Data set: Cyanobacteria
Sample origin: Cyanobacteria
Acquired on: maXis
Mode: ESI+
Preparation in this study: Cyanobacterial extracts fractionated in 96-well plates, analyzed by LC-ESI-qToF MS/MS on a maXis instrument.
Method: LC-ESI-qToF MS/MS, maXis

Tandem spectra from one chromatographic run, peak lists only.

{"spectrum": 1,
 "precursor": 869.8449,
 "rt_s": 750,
 "m_z": [801.545, 802.548, 226.949, 545.310, 430.913, 497.308, 546.323, 823.526, 803.551, 529.011, 504.972, 498.305, 830.278, 634.870, 441.281, 498.904, 207.139, 566.893, 801.283, 453.315, 303.974, 362.272],
 "y": [100.0, 41.0, 33.3, 12.7, 12.6, 11.4, 8.1, 7.6, 7.3, 6.5, 6.3, 6.2, 6.2, 5.8, 5.7, 5.4, 5.2, 5.2, 5.2, 5.1, 4.7, 4.7]}

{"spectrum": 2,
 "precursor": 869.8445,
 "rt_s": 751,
 "m_z": [801.833, 802.835, 227.031, 497.482, 803.837, 363.051, 498.495, 545.498, 313.374, 259.173, 824.856, 823.822, 831.582, 227.069, 538.518, 686.666, 203.253, 228.038, 205.241, 830.576, 135.158, 329.288],
 "y": [100.0, 52.6, 24.7, 21.7, 18.5, 12.7, 7.3, 6.2, 6.0, 5.5, 5.3, 5.0, 4.3, 4.2, 4.0, 4.0, 3.9, 3.9, 3.8, 3.8, 3.5, 3.5]}

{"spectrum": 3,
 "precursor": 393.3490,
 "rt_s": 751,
 "m_z": [393.348, 227.029, 350.305, 391.288, 121.100, 354.396, 391.382, 391.320, 328.981],
 "y": [100.0, 17.3, 5.0, 5.0, 4.9, 4.9, 4.6, 4.5, 4.4]}

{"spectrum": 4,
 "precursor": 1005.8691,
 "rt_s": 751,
 "m_z": [801.835, 802.831, 537.500, 959.843, 227.031, 299.178, 497.481, 803.837, 159.017, 499.077, 389.157, 431.065, 489.417, 539.518, 703.123, 1004.025, 295.036, 585.501, 334.058, 839.898, 121.109, 235.220],
 "y": [100.0, 45.2, 23.9, 19.8, 18.8, 17.1, 13.5, 12.7, 11.9, 10.2, 9.7, 8.6, 8.6, 8.6, 8.2, 7.6, 7.5, 7.5, 7.2, 7.2, 7.1, 6.5]}
